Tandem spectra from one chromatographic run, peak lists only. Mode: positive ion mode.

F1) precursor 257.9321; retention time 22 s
|peak_mz|height|
|---:|---:|
|109.054|115|
|122.013|230|
|157.157|135|
|160.148|118|
|166.122|378|
|186.178|153|
|188.177|161|
|198.218|647|
|201.190|268|
|217.029|480|
|223.130|341|
|233.158|201|
|240.195|999|
|241.099|682|

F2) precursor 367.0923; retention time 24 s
|peak_mz|height|
|---:|---:|
|197.218|53|
|212.020|54|
|229.260|48|
|247.158|43|
|269.230|61|
|306.846|38|
|307.764|78|
|308.994|999|
|317.088|36|
|323.787|79|
|331.372|69|
|340.070|361|
|349.124|373|
|349.915|148|

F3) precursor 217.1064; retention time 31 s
|peak_mz|height|
|---:|---:|
|110.962|181|
|129.104|117|
|130.057|41|
|137.032|38|
|147.133|41|
|155.023|932|
|157.113|303|
|158.025|52|
|161.211|80|
|173.086|999|
|173.956|58|
|176.040|69|
|199.156|703|
|200.170|77|

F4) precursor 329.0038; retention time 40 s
|peak_mz|height|
|---:|---:|
|175.031|114|
|177.043|93|
|209.153|85|
|246.961|52|
|251.046|600|
|252.986|999|
|253.809|38|
|255.243|52|
|269.124|199|
|284.849|82|
|286.182|47|
|292.989|39|
|311.033|127|
|312.269|102|

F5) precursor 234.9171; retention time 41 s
|peak_mz|height|
|---:|---:|
|67.018|82|
|101.084|80|
|105.021|77|
|109.118|88|
|128.861|98|
|151.019|132|
|175.033|150|
|179.020|259|
|188.949|164|
|193.157|249|
|199.096|69|
|207.035|151|
|216.200|112|
|217.147|999|

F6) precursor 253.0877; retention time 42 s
|peak_mz|height|
|---:|---:|
|98.897|74|
|169.090|74|
|175.136|180|
|176.999|82|
|179.047|101|
|193.047|202|
|195.097|157|
|197.152|96|
|207.247|102|
|210.950|123|
|217.206|218|
|225.134|104|
|235.111|999|
|235.816|79|

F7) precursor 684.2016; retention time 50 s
|peak_mz|height|
|---:|---:|
|281.183|36|
|341.135|204|
|355.029|229|
|429.085|999|
|528.374|31|
|586.508|41|
|598.990|58|
|611.104|42|
|624.142|32|
|631.212|50|
|639.559|39|
|641.648|67|
|651.405|32|
|666.893|89|

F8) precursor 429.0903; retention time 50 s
|peak_mz|height|
|---:|---:|
|128.836|39|
|185.012|64|
|208.859|52|
|269.276|39|
|316.746|41|
|318.943|269|
|340.971|999|
|351.130|35|
|359.091|108|
|367.384|41|
|369.100|43|
|384.747|53|
|402.847|32|
|411.141|157|

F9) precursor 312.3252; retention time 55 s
|peak_mz|height|
|---:|---:|
|105.006|175|
|123.015|128|
|137.019|135|
|239.840|212|
|242.995|144|
|249.968|120|
|252.243|158|
|268.948|276|
|271.215|245|
|276.121|120|
|277.309|545|
|284.341|224|
|294.205|882|
|295.171|999|

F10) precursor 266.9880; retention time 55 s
|peak_mz|height|
|---:|---:|
|97.104|127|
|99.104|114|
|110.140|61|
|123.041|83|
|143.030|69|
|185.090|69|
|191.027|108|
|208.184|118|
|221.229|192|
|223.828|121|
|225.190|99|
|231.290|180|
|248.269|385|
|249.267|999|

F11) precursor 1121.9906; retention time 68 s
|peak_mz|height|
|---:|---:|
|442.465|367|
|690.626|253|
|818.349|275|
|918.575|836|
|927.590|624|
|1018.595|261|
|1040.432|176|
|1061.306|743|
|1064.602|999|
|1078.378|649|
|1085.815|252|
|1103.669|597|

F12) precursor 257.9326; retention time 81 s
|peak_mz|height|
|---:|---:|
|115.146|108|
|133.103|59|
|151.185|135|
|169.103|104|
|177.937|55|
|197.020|336|
|198.005|198|
|199.043|113|
|212.248|50|
|216.953|317|
|217.966|85|
|238.282|62|
|241.278|999|
|244.277|93|

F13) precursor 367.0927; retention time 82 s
|peak_mz|height|
|---:|---:|
|148.978|41|
|179.207|39|
|191.077|62|
|239.274|102|
|255.301|56|
|261.096|46|
|285.144|40|
|291.144|63|
|305.362|42|
|307.156|82|
|308.013|63|
|309.053|999|
|340.208|193|
|349.249|390|

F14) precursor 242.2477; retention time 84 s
|peak_mz|height|
|---:|---:|
|114.133|155|
|116.147|146|
|182.178|114|
|184.223|177|
|196.032|124|
|197.978|579|
|200.036|146|
|201.843|182|
|206.217|105|
|207.063|413|
|218.911|137|
|224.204|576|
|225.107|999|
|227.114|103|

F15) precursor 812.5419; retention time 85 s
|peak_mz|height|
|---:|---:|
|207.917|161|
|269.217|53|
|605.532|137|
|626.981|43|
|627.617|999|
|628.527|51|
|715.704|93|
|725.567|113|
|727.103|47|
|768.642|65|
|782.979|62|
|794.522|65|
|795.499|43|
|803.958|52|

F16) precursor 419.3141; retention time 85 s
|peak_mz|height|
|---:|---:|
|127.144|685|
|137.039|222|
|219.068|198|
|275.191|878|
|293.326|524|
|335.068|474|
|359.006|467|
|360.074|234|
|363.113|211|
|377.085|192|
|383.249|404|
|401.059|999|
|401.942|435|
|402.758|295|

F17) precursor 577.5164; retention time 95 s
|peak_mz|height|
|---:|---:|
|200.148|287|
|239.194|393|
|313.383|356|
|492.984|304|
|496.114|283|
|516.893|323|
|517.811|395|
|532.109|363|
|533.139|510|
|533.914|518|
|551.991|358|
|559.071|999|
|561.319|300|
|568.794|714|

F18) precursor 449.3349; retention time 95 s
|peak_mz|height|
|---:|---:|
|282.308|200|
|351.106|207|
|361.007|284|
|363.823|231|
|364.979|200|
|367.106|196|
|372.784|344|
|388.847|691|
|407.952|692|
|422.965|841|
|428.870|423|
|430.942|999|
|432.073|770|
|433.274|617|

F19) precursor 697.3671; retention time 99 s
|peak_mz|height|
|---:|---:|
|323.352|494|
|340.092|133|
|512.540|110|
|554.312|132|
|602.462|261|
|607.408|137|
|626.655|110|
|634.825|352|
|640.418|104|
|653.054|397|
|653.993|135|
|678.763|175|
|679.893|999|
|680.576|273|

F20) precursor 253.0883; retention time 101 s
|peak_mz|height|
|---:|---:|
|121.098|102|
|151.100|66|
|175.063|114|
|177.145|58|
|179.150|77|
|191.177|68|
|193.035|142|
|195.066|146|
|197.110|65|
|207.188|208|
|210.968|105|
|217.222|315|
|235.192|999|
|236.214|121|

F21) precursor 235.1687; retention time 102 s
|peak_mz|height|
|---:|---:|
|109.110|157|
|128.964|311|
|133.092|51|
|135.088|133|
|156.901|45|
|159.115|114|
|165.186|40|
|173.096|65|
|175.222|220|
|177.174|360|
|190.166|60|
|193.833|106|
|217.225|999|
|218.053|52|

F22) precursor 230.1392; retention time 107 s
|peak_mz|height|
|---:|---:|
|124.996|289|
|129.891|58|
|156.011|118|
|157.986|69|
|167.088|51|
|170.168|874|
|187.009|152|
|189.094|280|
|203.137|166|
|212.142|844|
|212.962|999|

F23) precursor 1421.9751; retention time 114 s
|peak_mz|height|
|---:|---:|
|1029.589|232|
|1209.204|999|

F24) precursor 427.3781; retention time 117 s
|peak_mz|height|
|---:|---:|
|110.978|96|
|128.967|83|
|185.075|159|
|202.965|45|
|269.111|999|
|287.155|274|
|315.283|165|
|328.997|49|
|342.979|50|
|364.983|49|
|367.068|77|
|400.918|53|
|408.969|163|
|410.029|66|

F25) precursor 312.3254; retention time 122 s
|peak_mz|height|
|---:|---:|
|128.972|128|
|150.047|186|
|174.131|146|
|183.107|106|
|226.920|152|
|230.225|172|
|239.882|108|
|241.017|100|
|253.184|217|
|266.113|181|
|267.167|204|
|277.161|316|
|294.190|999|
|295.257|404|

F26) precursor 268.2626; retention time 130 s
|peak_mz|height|
|---:|---:|
|123.055|52|
|156.064|110|
|162.078|40|
|180.959|78|
|183.019|61|
|184.056|57|
|209.191|61|
|223.964|41|
|225.960|62|
|226.887|50|
|232.269|55|
|233.245|434|
|250.169|169|
|251.203|999|

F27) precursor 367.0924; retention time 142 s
|peak_mz|height|
|---:|---:|
|111.099|63|
|164.907|50|
|173.137|44|
|239.186|41|
|253.115|69|
|267.268|65|
|278.295|38|
|283.082|63|
|285.074|58|
|307.097|103|
|309.084|999|
|321.145|40|
|340.209|181|
|349.323|252|

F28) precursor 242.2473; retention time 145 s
|peak_mz|height|
|---:|---:|
|129.036|147|
|130.066|90|
|140.095|121|
|156.991|165|
|167.178|155|
|182.088|89|
|183.044|132|
|197.882|608|
|199.119|222|
|200.221|125|
|200.950|212|
|207.138|421|
|224.200|999|
|225.179|945|

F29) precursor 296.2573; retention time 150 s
|peak_mz|height|
|---:|---:|
|94.968|26|
|156.133|21|
|170.092|21|
|195.238|24|
|196.213|23|
|219.194|22|
|232.284|22|
|236.993|29|
|243.180|51|
|251.186|22|
|260.255|34|
|261.223|132|
|278.191|196|
|279.198|999|

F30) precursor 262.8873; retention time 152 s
|peak_mz|height|
|---:|---:|
|142.938|469|
|164.920|999|
|245.226|61|
|262.887|162|

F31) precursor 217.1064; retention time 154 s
|peak_mz|height|
|---:|---:|
|121.073|82|
|129.101|196|
|130.026|50|
|155.076|926|
|155.981|29|
|157.057|204|
|158.033|228|
|161.159|30|
|173.042|759|
|175.085|54|
|175.998|473|
|189.031|57|
|199.109|999|
|199.865|41|

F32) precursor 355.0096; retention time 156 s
|peak_mz|height|
|---:|---:|
|175.212|203|
|255.115|159|
|257.009|172|
|267.102|714|
|281.279|147|
|287.227|172|
|293.182|126|
|294.968|347|
|296.287|196|
|307.216|119|
|309.092|844|
|311.158|209|
|337.186|999|
|339.301|123|

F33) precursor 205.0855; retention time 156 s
|peak_mz|height|
|---:|---:|
|80.976|57|
|93.078|206|
|108.118|56|
|123.071|28|
|141.113|80|
|145.055|97|
|149.081|326|
|159.202|44|
|161.016|32|
|163.924|999|
|164.944|35|
|187.238|398|

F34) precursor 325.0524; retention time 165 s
|peak_mz|height|
|---:|---:|
|148.037|27|
|149.017|76|
|178.054|123|
|235.132|202|
|247.208|36|
|264.993|50|
|267.246|30|
|279.239|80|
|280.198|33|
|289.240|78|
|297.166|29|
|306.165|72|
|307.134|999|
|308.164|52|

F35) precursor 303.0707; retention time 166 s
|peak_mz|height|
|---:|---:|
|113.023|26|
|127.039|999|
|163.111|30|
|182.154|196|
|197.100|29|
|214.126|28|
|223.115|52|
|240.104|45|
|240.141|87|
|257.168|83|
|258.152|93|
|285.127|26|
|286.110|39|
|286.147|198|

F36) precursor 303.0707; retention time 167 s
|peak_mz|height|
|---:|---:|
|126.986|999|
|182.122|406|
|183.006|28|
|215.239|24|
|240.223|27|
|241.207|32|
|257.236|82|
|258.216|22|
|267.154|24|
|268.158|22|
|271.122|25|
|275.250|37|
|285.191|236|
|286.259|334|

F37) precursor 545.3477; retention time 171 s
|peak_mz|height|
|---:|---:|
|380.261|95|
|455.711|55|
|489.255|87|
|499.306|84|
|500.345|92|
|501.336|54|
|509.501|59|
|510.307|150|
|513.257|61|
|518.959|61|
|527.359|999|
|528.397|355|
|533.799|107|
|536.755|292|

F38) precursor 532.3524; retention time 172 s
|peak_mz|height|
|---:|---:|
|319.108|34|
|375.172|999|
|431.234|915|
|487.297|333|
|532.355|62|

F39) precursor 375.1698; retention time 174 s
|peak_mz|height|
|---:|---:|
|263.047|455|
|319.109|999|
|375.172|602|

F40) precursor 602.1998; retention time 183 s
|peak_mz|height|
|---:|---:|
|135.990|63|
|215.083|65|
|268.119|999|
|407.331|323|
|408.334|194|
|435.327|39|
|523.389|58|
|546.408|40|
|566.440|48|
|567.435|430|
|583.578|55|
|584.554|333|
|585.407|522|
|590.207|44|

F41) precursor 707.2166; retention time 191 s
|peak_mz|height|
|---:|---:|
|133.086|459|
|160.923|42|
|177.111|83|
|184.073|999|
|185.078|77|
|264.900|44|
|282.203|45|
|355.734|45|
|434.940|44|
|490.103|49|
|535.492|45|
|576.357|49|
|636.069|42|
|689.335|55|

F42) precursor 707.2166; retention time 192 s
|peak_mz|height|
|---:|---:|
|183.990|739|
|500.212|168|
|560.222|169|
|590.309|186|
|619.406|169|
|640.175|168|
|647.506|257|
|671.419|245|
|675.418|286|
|688.844|278|
|689.634|999|
|690.604|355|
|696.031|255|
|699.120|156|

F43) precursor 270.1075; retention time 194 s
|peak_mz|height|
|---:|---:|
|104.992|999|
|105.995|484|
|136.062|175|
|137.065|80|
|186.995|128|
|187.999|281|
|238.141|97|

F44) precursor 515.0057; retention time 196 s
|peak_mz|height|
|---:|---:|
|104.992|313|
|186.995|999|
|268.998|507|

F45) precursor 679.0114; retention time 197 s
|peak_mz|height|
|---:|---:|
|104.992|318|
|186.995|999|
|268.998|630|

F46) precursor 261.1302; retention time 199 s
|peak_mz|height|
|---:|---:|
|104.076|371|
|155.016|169|
|157.027|169|
|161.128|206|
|178.967|487|
|187.074|299|
|213.148|166|
|214.188|266|
|215.876|438|
|217.078|486|
|229.259|175|
|233.265|235|
|243.230|999|
|244.074|626|

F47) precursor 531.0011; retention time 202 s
|peak_mz|height|
|---:|---:|
|221.140|221|
|223.119|178|
|269.159|184|
|293.880|196|
|367.220|193|
|399.119|226|
|400.239|163|
|416.077|347|
|443.346|637|
|472.988|160|
|487.212|666|
|513.268|999|
|514.054|593|
|522.719|398|

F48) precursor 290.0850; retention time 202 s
|peak_mz|height|
|---:|---:|
|128.953|13|
|158.044|20|
|164.921|12|
|169.986|7|
|210.051|6|
|255.176|11|
|273.185|23|
|290.086|999|

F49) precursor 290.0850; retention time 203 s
|peak_mz|height|
|---:|---:|
|158.957|999|
|159.853|104|
|170.164|84|
|187.112|60|
|210.153|56|
|227.131|77|
|232.038|152|
|237.206|99|
|245.279|78|
|255.266|145|
|258.185|89|
|271.334|228|
|272.218|490|
|273.207|982|

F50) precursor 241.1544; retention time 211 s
|peak_mz|height|
|---:|---:|
|133.025|85|
|135.122|64|
|143.034|67|
|163.157|95|
|179.101|62|
|181.236|68|
|195.122|105|
|196.217|209|
|197.086|65|
|199.080|93|
|205.202|226|
|209.128|42|
|223.116|999|
|224.193|224|

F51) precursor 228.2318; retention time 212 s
|peak_mz|height|
|---:|---:|
|88.125|367|
|97.005|94|
|102.037|330|
|116.099|265|
|132.012|192|
|169.149|166|
|171.975|123|
|182.104|297|
|183.217|155|
|192.187|168|
|193.077|142|
|196.170|106|
|210.162|681|
|211.131|999|

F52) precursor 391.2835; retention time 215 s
|peak_mz|height|
|---:|---:|
|71.053|94|
|113.068|214|
|148.948|967|
|167.016|241|
|260.167|57|
|261.175|69|
|275.098|22|
|279.152|999|
|301.201|22|
|313.258|21|
|347.386|53|
|349.250|26|
|373.142|118|
|374.150|69|

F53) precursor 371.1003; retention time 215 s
|peak_mz|height|
|---:|---:|
|136.061|74|
|139.929|29|
|149.045|58|
|195.036|161|
|249.744|32|
|253.751|31|
|266.999|710|
|281.051|107|
|285.009|999|
|299.058|70|
|304.886|30|
|329.838|127|
|347.850|85|
|355.069|912|

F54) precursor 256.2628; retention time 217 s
|peak_mz|height|
|---:|---:|
|71.997|61|
|88.099|283|
|123.139|68|
|144.084|65|
|163.994|56|
|174.177|109|
|181.154|113|
|182.164|64|
|194.199|117|
|195.159|65|
|220.210|217|
|221.201|67|
|238.228|999|
|239.285|454|

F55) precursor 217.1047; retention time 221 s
|peak_mz|height|
|---:|---:|
|75.101|47|
|129.064|113|
|143.048|59|
|144.085|51|
|147.141|48|
|155.005|467|
|158.011|48|
|161.046|157|
|171.217|142|
|172.002|108|
|173.091|630|
|189.158|69|
|199.086|999|
|200.171|54|

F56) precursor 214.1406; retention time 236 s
|peak_mz|height|
|---:|---:|
|138.060|71|
|139.074|255|
|154.105|101|
|155.075|53|
|156.143|63|
|157.994|67|
|166.095|62|
|170.131|53|
|178.097|62|
|179.051|101|
|182.033|99|
|186.218|51|
|196.146|999|
|197.089|912|

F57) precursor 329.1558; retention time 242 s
|peak_mz|height|
|---:|---:|
|122.982|120|
|136.946|302|
|138.993|66|
|181.047|214|
|183.048|297|
|195.073|163|
|197.059|560|
|239.148|69|
|250.983|97|
|253.027|171|
|255.121|999|
|269.195|125|
|311.229|155|
|312.218|135|

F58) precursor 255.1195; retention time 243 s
|peak_mz|height|
|---:|---:|
|122.950|530|
|136.975|324|
|138.024|59|
|140.163|84|
|181.023|999|
|195.064|395|
|197.060|85|
|209.128|47|
|219.167|84|
|220.238|37|
|222.236|25|
|223.137|62|
|237.120|352|
|238.163|76|

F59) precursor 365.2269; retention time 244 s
|peak_mz|height|
|---:|---:|
|156.146|54|
|174.111|999|
|232.223|23|
|305.317|30|
|307.244|69|
|321.185|24|
|329.271|43|
|333.282|23|
|347.423|125|
|348.345|65|
|349.359|31|
|356.225|27|

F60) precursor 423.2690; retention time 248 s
|peak_mz|height|
|---:|---:|
|303.072|322|
|325.945|349|
|338.136|408|
|339.050|292|
|340.288|255|
|347.180|932|
|348.294|332|
|349.191|267|
|363.231|566|
|365.301|815|
|387.171|308|
|405.272|938|
|406.307|999|
|414.660|920|

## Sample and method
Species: Homo sapiens
Mass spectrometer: LTQ Orbitrap Velos
Method: lipidomics, positive mode
Material: Calu-3 2B4 cells
Time: 3 hours
Treatment: mock infection
Dataset: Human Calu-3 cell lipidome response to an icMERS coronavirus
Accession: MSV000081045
